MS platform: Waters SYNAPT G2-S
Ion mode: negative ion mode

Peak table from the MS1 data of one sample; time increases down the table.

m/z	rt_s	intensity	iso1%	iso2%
519.151	261	2.6e3	-	-
495.184	261	2.5e3	-	-
335.172	261	2.1e3	-	-
387.130	261	2.1e3	-	-
248.096	261	2.1e3	-	-
318.138	261	1.3e3	-	-
463.126	261	5.3e2	-	-
433.208	264	2.8e3	-	-
429.138	264	2.5e3	-	-
112.986	264	1.9e3	-	-
283.028	264	1.6e3	-	-
371.136	264	1.5e3	-	-
399.166	264	1.2e3	-	-
521.164	264	8.9e2	-	-
311.114	264	7.5e2	-	-
439.161	268	2.5e3	-	-
475.218	268	2.5e3	-	-
201.113	268	2.0e3	-	-
153.092	268	1.8e3	-	-
219.064	268	1.2e3	-	-
365.162	268	1.1e3	-	-
447.162	268	5.9e2	-	-
235.096	268	4.5e2	-	-
359.170	268	3.3e2	-	-
405.127	273	2.7e3	-	-
369.118	273	1.9e3	-	-
467.117	273	1.6e3	-	-
297.171	273	1.2e3	-	-
491.155	273	9.3e2	-	-
213.114	273	5.3e2	-	-
356.116	273	4.6e2	-	-
327.144	276	2.2e3	-	-
490.077	276	2.2e3	-	-
403.114	276	2.1e3	-	-
285.133	276	1.7e3	-	-
395.207	276	1.4e3	-	-
339.143	276	1.3e3	-	-
367.137	276	1.1e3	-	-
475.114	276	1.1e3	-	-
523.218	276	5.0e2	-	-
361.186	281	3.0e3	-	-
453.175	281	2.9e3	-	-
449.107	281	2.3e3	-	-
334.132	281	2.3e3	-	-
393.156	281	2.0e3	-	-
423.126	281	1.7e3	-	-
363.182	281	1.6e3	-	-
193.050	281	1.6e3	-	-
277.166	281	1.3e3	-	-
181.052	281	7.6e2	-	-
477.141	281	4.1e2	-	-
255.160	281	3.3e2	-	-
283.118	285	2.7e3	-	-
495.144	285	2.3e3	-	-
273.171	285	1.4e3	-	-
333.207	285	1.2e3	-	-
405.211	285	1.1e3	-	-
563.135	285	9.1e2	-	-
257.140	285	6.7e2	-	-
372.112	289	3.0e3	-	-
281.139	289	1.9e3	-	-
155.108	289	1.2e3	-	-
421.149	289	1.2e3	-	-
289.107	289	5.0e2	-	-
289.069	289	4.2e2	-	-
383.099	293	2.0e3	-	-
405.112	293	7.2e2	-	-
359.152	293	5.7e2	-	-
287.150	293	4.9e2	-	-
273.077	297	1.0e3	-	-
397.112	297	7.4e2	-	-
315.181	297	7.1e2	-	-
151.923	297	7.1e2	-	-
267.160	297	6.4e2	-	-
407.097	297	5.6e2	-	-
498.180	297	4.9e2	-	-
207.931	297	4.9e2	-	-
297.133	297	4.0e2	-	-
285.171	297	3.7e2	-	-
307.121	301	2.7e3	-	-
455.189	301	2.0e3	-	-
137.097	301	1.1e3	-	-
362.153	301	7.4e2	-	-
293.101	301	7.1e2	-	-
349.186	301	5.0e2	-	-
310.930	301	4.4e2	-	-
477.213	305	3.0e3	-	-
179.072	305	1.7e3	-	-
130.966	305	1.5e3	-	-
235.926	305	1.3e3	-	-
486.082	305	9.6e2	-	-
545.204	305	7.1e2	-	-
247.096	305	4.3e2	-	-
313.036	310	2.4e3	-	-
473.161	310	2.0e3	-	-
333.093	310	2.0e3	-	-
318.136	310	1.4e3	-	-
447.184	310	1.2e3	-	-
327.076	310	6.4e2	-	-
499.086	313	2.7e3	-	-
415.158	313	2.5e3	-	-
263.128	313	2.5e3	-	-
477.137	313	1.8e3	-	-
341.158	313	1.7e3	-	-
411.147	313	1.5e3	-	-
413.217	313	1.5e3	-	-
272.097	313	9.4e2	-	-
195.913	313	8.1e2	-	-
545.126	313	6.7e2	-	-
463.157	313	4.2e2	-	-
239.092	313	3.9e2	-	-
403.162	318	2.8e3	25	-
445.174	318	2.0e3	-	-
239.903	318	1.7e3	-	-
429.139	318	1.4e3	-	-
248.960	318	1.3e3	-	-
519.150	318	1.1e3	-	-
242.943	318	7.0e2	-	-
316.948	318	6.6e2	-	-
481.205	318	4.1e2	-	-
409.149	321	2.7e3	-	-
479.119	321	2.2e3	-	-
145.931	321	2.1e3	13	-
396.112	321	1.7e3	-	-
457.208	321	1.0e3	-	-
101.941	321	8.2e2	-	-
339.018	321	8.1e2	-	-
146.961	321	7.4e2	-	-
497.164	321	6.7e2	-	-
180.973	321	6.2e2	-	-
515.211	321	5.9e2	-	-
304.914	321	4.1e2	-	-
194.906	321	3.6e2	-	-
339.867	321	3.5e2	-	-
378.918	321	3.4e2	-	-
439.106	321	3.3e2	-	-
485.167	325	2.0e3	-	-
507.150	325	7.1e2	-	-
281.151	325	6.9e2	-	-
289.885	325	6.2e2	-	-
381.155	325	6.2e2	-	-
243.880	325	5.6e2	-	-
167.918	325	3.1e2	-	-
385.113	330	2.8e3	-	-
333.156	330	2.4e3	-	-
427.158	330	2.1e3	-	-
112.985	330	1.9e3	-	-
495.224	333	3.1e3	35	-
391.105	333	3.0e3	-	-
203.129	333	3.0e3	-	-
289.068	333	1.5e3	-	-
477.174	333	1.2e3	-	-
320.153	333	1.1e3	-	-
493.229	333	9.1e2	-	-
421.207	333	7.7e2	-	-
165.042	333	2.8e2	-	-
261.076	338	1.5e3	-	-
103.004	338	1.2e3	-	-
157.014	338	1.1e3	-	-
219.065	338	8.4e2	-	-
232.059	338	7.6e2	-	-
307.122	341	3.0e3	-	-
243.123	341	1.6e3	-	-
333.136	341	1.1e3	-	-
353.087	346	3.0e3	-	-
437.145	346	2.8e3	-	-
615.168	346	1.9e3	-	-
305.104	350	3.0e3	-	-
591.220	350	1.4e3	-	-
553.321	350	1.2e3	-	-
155.108	353	3.1e3	-	-
435.223	353	2.2e3	-	-
405.121	353	1.5e3	-	-
505.190	353	1.0e3	-	-
273.134	353	9.4e2	-	-
546.289	353	9.3e2	-	-
493.134	353	8.4e2	-	-
397.149	353	6.9e2	-	-
413.143	358	2.5e3	-	-
565.191	358	2.4e3	-	-
195.067	358	2.2e3	-	-
419.191	358	1.7e3	-	-
475.201	358	1.3e3	-	-
449.239	358	1.2e3	-	-
369.065	358	1.1e3	-	-
329.104	358	7.2e2	-	-
430.179	358	6.6e2	-	-
433.115	358	4.7e2	-	-
453.139	362	3.1e3	-	-
364.183	362	2.9e3	-	-
372.151	362	1.4e3	-	-
274.111	362	1.2e3	-	-
267.160	367	2.8e3	-	-
451.124	367	1.9e3	-	-
263.128	367	1.8e3	-	-
479.155	367	9.7e2	-	-
497.237	370	2.9e3	-	-
185.118	370	1.7e3	-	-
284.151	370	1.6e3	-	-
283.156	370	1.1e3	-	-
344.156	375	3.1e3	-	-
447.166	375	1.9e3	-	-
363.203	375	1.7e3	-	-
349.186	375	1.5e3	-	-
395.190	375	1.5e3	-	-
448.229	375	1.2e3	-	-
522.203	375	1.0e3	-	-
443.155	379	2.7e3	-	-
287.150	379	2.7e3	-	-
475.219	379	2.7e3	27	-
459.150	379	2.6e3	-	-
493.169	379	1.9e3	-	-
526.237	379	1.7e3	-	-
471.223	379	1.7e3	-	-
523.180	379	1.7e3	-	-
491.213	379	1.6e3	-	-
229.145	379	1.5e3	-	-
257.176	379	1.2e3	-	-
545.261	379	1.2e3	-	-
103.004	379	1.1e3	-	-
569.260	379	9.0e2	-	-
519.246	379	8.3e2	-	-
485.203	379	7.9e2	-	-
471.189	379	7.9e2	-	-
503.250	382	3.0e3	-	-
433.244	382	2.0e3	-	-
399.202	382	1.3e3	-	-
469.207	382	1.2e3	-	-
362.164	382	1.2e3	-	-
357.192	382	1.1e3	-	-
543.243	382	1.1e3	-	-
360.183	382	7.5e2	-	-
525.234	387	2.8e3	-	-
532.286	387	2.7e3	-	-
297.171	387	2.4e3	-	-
501.233	387	1.8e3	-	-
469.171	387	1.7e3	-	-
423.130	387	1.6e3	-	-
373.186	387	1.5e3	-	-
375.203	387	1.3e3	-	-
347.186	391	3.1e3	-	-
575.196	391	3.1e3	-	-
417.177	391	2.8e3	-	-
515.285	391	2.7e3	45	-
359.136	391	2.5e3	-	-
425.217	391	1.7e3	-	-
348.186	391	1.6e3	-	-
301.202	391	1.2e3	-	-
327.218	391	1.1e3	-	-
493.206	391	1.1e3	-	-
461.202	391	1.1e3	-	-
487.218	391	9.8e2	-	-
285.171	391	9.0e2	-	-
385.223	391	6.5e2	-	-
313.166	396	3.1e3	-	-
461.274	396	3.1e3	-	-
596.273	396	2.9e3	-	-
415.161	396	2.7e3	-	-
367.176	396	2.5e3	-	-
255.160	396	2.4e3	-	-
545.166	396	2.4e3	-	-
449.276	396	2.3e3	-	-
387.239	396	2.3e3	-	-
299.186	396	2.3e3	-	-
395.133	396	1.8e3	-	-
591.242	396	1.7e3	-	-
517.264	396	1.5e3	-	-
475.254	396	1.5e3	45	-
335.150	396	1.1e3	-	-
157.014	396	9.9e2	-	-
555.281	396	8.8e2	-	-
295.122	399	2.9e3	-	-
343.213	399	2.8e3	-	-
530.297	399	2.3e3	-	-
557.296	399	2.2e3	-	-
317.197	399	1.0e3	-	-
477.269	399	7.5e2	-	-
269.176	399	5.5e2	-	-
405.213	404	3.0e3	-	-
315.181	404	2.5e3	-	-
531.280	404	1.9e3	-	-
301.130	404	1.0e3	-	-
415.229	408	2.4e3	-	-
224.563	408	2.1e3	-	-
473.276	408	2.0e3	-	-
391.233	408	1.9e3	-	-
471.260	408	1.9e3	-	-
473.203	408	1.8e3	-	-
388.173	408	1.7e3	-	-
429.249	408	1.6e3	-	-
449.180	408	1.4e3	-	-
351.164	408	1.4e3	-	-
441.249	408	1.0e3	-	-
499.253	408	1.0e3	-	-
501.270	408	8.5e2	-	-
537.268	408	7.5e2	-	-
281.175	408	6.6e2	-	-
309.136	411	3.1e3	-	-
232.059	411	2.9e3	-	-
263.128	411	2.1e3	-	-
485.239	411	2.0e3	-	-
553.266	411	1.8e3	-	-
339.181	411	1.7e3	-	-
514.268	411	1.5e3	-	-
403.234	411	1.5e3	-	-
453.213	411	1.3e3	-	-
351.217	411	1.2e3	-	-
485.275	411	1.1e3	-	-
311.186	411	1.1e3	-	-
325.202	411	9.2e2	-	-
491.285	416	3.1e3	-	-
497.164	416	2.7e3	-	-
330.137	416	2.1e3	-	-
531.220	416	2.0e3	-	-
513.231	416	9.3e2	-	-
323.186	416	6.5e2	-	-
405.251	420	2.7e3	-	-
427.233	420	2.3e3	-	-
443.265	420	1.9e3	-	-
353.198	420	1.7e3	-	-
495.258	420	1.7e3	-	-
402.195	420	1.5e3	-	-
439.232	420	1.4e3	-	-
475.291	420	1.3e3	-	-
457.244	420	1.3e3	-	-
359.151	420	1.2e3	-	-
281.621	420	1.1e3	-	-
241.144	420	9.5e2	-	-
287.612	425	3.2e3	40	-
341.197	425	1.4e3	-	-
455.264	425	9.0e2	-	-
379.196	425	8.8e2	-	-
451.232	425	5.0e2	-	-
239.076	428	1.1e3	-	-
353.160	428	1.0e3	-	-
225.070	428	9.0e2	-	-
253.064	428	4.8e2	-	-
257.176	433	3.0e3	-	-
304.158	433	2.4e3	-	-
345.191	433	1.9e3	-	-
337.166	433	1.4e3	-	-
539.285	433	1.3e3	-	-
419.265	433	1.3e3	-	-
433.244	433	1.2e3	-	-
477.249	433	1.1e3	-	-
391.212	433	1.1e3	-	-
431.265	433	1.1e3	-	-
239.166	433	1.0e3	-	-
486.242	433	6.4e2	-	-
253.145	437	2.4e3	-	-
353.232	437	2.1e3	-	-
447.260	437	1.4e3	-	-
243.160	437	1.2e3	-	-
491.228	437	1.1e3	40	-
447.200	437	1.0e3	-	-
481.281	437	1.0e3	-	-
453.250	437	1.0e3	-	-
239.084	437	1.0e3	-	-
433.186	437	9.6e2	-	-
130.966	437	8.2e2	-	-
357.192	437	6.9e2	-	-
246.576	437	5.0e2	-	-
373.165	440	2.9e3	-	-
351.181	440	2.5e3	-	-
514.276	440	1.9e3	-	-
489.213	440	1.6e3	-	-
225.061	440	1.5e3	-	-
469.243	440	1.4e3	32	-
469.280	440	1.0e3	-	-
369.191	440	8.2e2	-	-
303.196	440	6.7e2	-	-
471.111	440	6.6e2	-	-
393.228	440	5.9e2	-	-
523.254	440	5.5e2	-	-
525.234	445	3.0e3	-	-
265.108	445	2.7e3	-	-
359.171	445	2.7e3	-	-
324.182	445	2.4e3	-	-
433.280	445	1.6e3	-	-
395.170	445	1.1e3	-	-
467.227	445	1.1e3	-	-
475.234	445	9.1e2	-	-
457.281	445	7.3e2	-	-
435.198	445	6.6e2	-	-
235.926	445	4.8e2	-	-
383.209	449	1.5e3	-	-
479.263	449	9.7e2	-	-
195.067	449	9.5e2	-	-
381.227	453	2.9e3	26	-
347.207	453	2.3e3	-	-
477.307	453	1.4e3	-	-
431.169	453	1.2e3	-	-
361.202	453	1.2e3	-	-
593.371	453	8.1e2	-	-
531.183	453	7.6e2	-	-
495.131	453	5.9e2	-	-
242.943	453	2.4e2	-	-
361.223	457	3.1e3	-	-
473.272	457	1.8e3	-	-
397.188	457	1.2e3	-	-
